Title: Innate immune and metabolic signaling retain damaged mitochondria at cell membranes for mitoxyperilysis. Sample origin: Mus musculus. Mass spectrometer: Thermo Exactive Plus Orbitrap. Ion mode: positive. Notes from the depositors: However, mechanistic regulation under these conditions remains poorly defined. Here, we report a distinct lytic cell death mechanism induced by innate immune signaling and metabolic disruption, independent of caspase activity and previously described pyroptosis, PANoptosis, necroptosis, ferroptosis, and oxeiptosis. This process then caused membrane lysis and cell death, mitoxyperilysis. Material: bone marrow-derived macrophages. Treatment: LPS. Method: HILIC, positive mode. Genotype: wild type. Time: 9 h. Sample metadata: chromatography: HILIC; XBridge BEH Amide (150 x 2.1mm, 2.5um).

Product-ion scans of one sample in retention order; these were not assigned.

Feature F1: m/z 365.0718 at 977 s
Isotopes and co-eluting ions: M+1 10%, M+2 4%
strong (>30%): 283.0694

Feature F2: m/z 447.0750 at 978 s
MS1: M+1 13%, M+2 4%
strong (>30%): 283.0694

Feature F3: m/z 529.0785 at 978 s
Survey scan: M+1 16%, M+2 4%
strong (>30%): 283.0693

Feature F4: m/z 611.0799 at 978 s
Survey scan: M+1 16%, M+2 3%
strong (>30%): 283.0693

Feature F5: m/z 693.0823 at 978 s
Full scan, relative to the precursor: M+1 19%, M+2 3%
strong (>30%): 283.0693
weak (<5%): 387.0541

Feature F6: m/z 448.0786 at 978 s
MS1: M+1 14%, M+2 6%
strong (>30%): 284.0726 283.0694

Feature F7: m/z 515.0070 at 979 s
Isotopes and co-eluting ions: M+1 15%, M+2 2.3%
strong (>30%): 186.9953 104.9922
weak (<5%): 268.9980

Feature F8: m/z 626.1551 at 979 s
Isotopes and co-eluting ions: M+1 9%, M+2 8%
strong (>30%): 284.0727 283.0694

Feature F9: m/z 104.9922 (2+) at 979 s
strong (>30%): 121.0598 119.6554 104.9923 89.6942 87.3642 81.9863 76.6544 74.3042 72.5806 64.0587 63.0992 61.1126 58.9322 54.0623 51.8743

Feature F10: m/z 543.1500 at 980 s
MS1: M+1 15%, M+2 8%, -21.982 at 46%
strong (>30%): 283.0694

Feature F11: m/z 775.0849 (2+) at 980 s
strong (>30%): 283.0694
weak (<5%): 387.0542 365.0722

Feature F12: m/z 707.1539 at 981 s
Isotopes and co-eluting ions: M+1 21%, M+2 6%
strong (>30%): 283.0694
weak (<5%): 543.1508
